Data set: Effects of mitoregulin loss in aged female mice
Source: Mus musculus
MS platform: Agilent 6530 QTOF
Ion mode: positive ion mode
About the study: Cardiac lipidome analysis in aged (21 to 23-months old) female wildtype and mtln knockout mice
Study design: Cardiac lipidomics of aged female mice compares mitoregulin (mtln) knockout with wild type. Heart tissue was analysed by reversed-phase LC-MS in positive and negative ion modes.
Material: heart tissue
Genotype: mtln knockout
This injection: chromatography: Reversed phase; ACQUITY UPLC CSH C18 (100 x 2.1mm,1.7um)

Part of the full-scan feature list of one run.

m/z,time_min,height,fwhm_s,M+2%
613.271,0.70,2.7e3,3,-
521.335,0.73,2.6e4,3,37
804.512,0.73,4.2e3,4,-
337.219,0.74,1.4e4,4,-
413.259,0.74,1.2e4,8,-
271.526,0.74,1.2e4,9,-
264.148,0.74,6.2e3,4,-
345.237,0.74,5.6e3,18,-
199.157,0.74,5.5e3,6,-
287.211,0.74,4.6e3,5,-
150.112,0.74,4.6e3,6,-
602.436,0.74,3.3e3,2,-
616.429,0.74,3.1e3,6,-
573.410,0.74,2.5e3,6,-
286.718,0.74,2.5e3,8,-
477.306,0.74,2.2e3,5,-
293.191,0.75,2.3e4,9,-
242.176,0.75,1.8e4,10,-
193.139,0.75,1.3e4,14,-
114.066,0.75,1.2e4,11,-
340.746,0.75,8.8e3,9,-
249.155,0.75,8.3e3,5,-
258.109,0.75,7.7e3,8,-
228.178,0.75,6.3e3,9,-
428.800,0.75,5.7e3,11,-
207.132,0.75,5.4e3,8,-
455.347,0.75,4.7e3,10,-
102.091,0.75,4.2e3,11,-
319.541,0.75,3.8e3,7,-
215.151,0.75,3.3e3,8,-
680.483,0.75,2.1e3,8,-
154.058,0.76,2.6e4,6,-
126.021,0.76,2.4e4,9,-
812.563,0.76,1.9e4,9,16
250.191,0.76,1.5e4,5,-
304.865,0.76,1.3e4,13,-
479.309,0.76,1.0e4,28,-
257.520,0.76,9.4e3,10,-
285.128,0.76,9.4e3,4,-
144.102,0.76,4.1e3,8,-
140.068,0.76,3.3e3,11,-
334.764,0.76,3.0e3,11,-
159.155,0.76,2.2e3,6,-
397.302,0.76,2.1e3,7,-
276.211,0.76,2.0e3,6,-
137.055,0.76,1.9e3,6,-
500.821,0.76,1.8e3,5,-
158.153,0.77,2.2e4,9,-
206.174,0.77,1.9e4,8,-
499.372,0.77,1.4e4,8,-
673.427,0.77,1.2e4,9,-
136.049,0.77,1.1e4,12,-
146.117,0.77,9.9e3,8,-
184.094,0.77,8.5e3,5,-
490.265,0.77,8.4e3,9,-
387.228,0.77,7.4e3,10,-
268.105,0.77,6.4e3,8,-
218.139,0.77,5.6e3,9,-
369.767,0.77,5.5e3,10,-
241.155,0.77,4.4e3,4,-
147.076,0.77,4.2e3,11,-
384.178,0.77,4.0e3,7,-
176.128,0.77,3.8e3,9,-
391.253,0.77,3.6e3,15,-
290.193,0.77,3.5e3,5,-
507.329,0.77,2.9e3,8,-
207.172,0.77,2.5e3,8,-
251.136,0.77,2.4e3,4,-
446.240,0.77,2.2e3,6,-
790.515,0.77,2.0e3,4,-
309.189,0.77,1.8e3,5,-
116.071,0.77,1.8e3,4,-
200.067,0.79,1.2e4,5,-
156.041,0.79,9.6e3,7,-
306.211,0.79,8.4e3,16,-
232.155,0.79,7.2e3,9,-
667.357,0.79,6.9e3,7,-
152.022,0.79,6.5e3,10,-
267.113,0.79,6.3e3,8,-
523.319,0.79,5.9e3,6,-
171.126,0.79,3.7e3,11,-
274.198,0.79,2.7e3,10,-
166.086,0.79,2.6e3,6,-
294.193,0.79,2.6e3,7,-
762.468,0.79,2.5e3,7,-
290.523,0.79,2.2e3,6,-
371.256,0.79,2.1e3,5,-
130.050,0.79,2.0e3,5,-
651.381,0.79,2.0e3,4,-
262.166,0.79,1.9e3,5,-
433.286,0.79,1.8e3,6,-
478.807,0.80,1.7e4,12,-
806.494,0.80,6.9e3,6,-
354.169,0.80,6.3e3,7,-
511.404,0.80,5.7e3,5,-
233.078,0.80,4.9e3,12,-
528.222,0.80,3.1e3,6,-
296.067,0.80,2.6e3,4,-
106.086,0.81,1.5e4,10,-
391.780,0.81,8.4e3,11,-
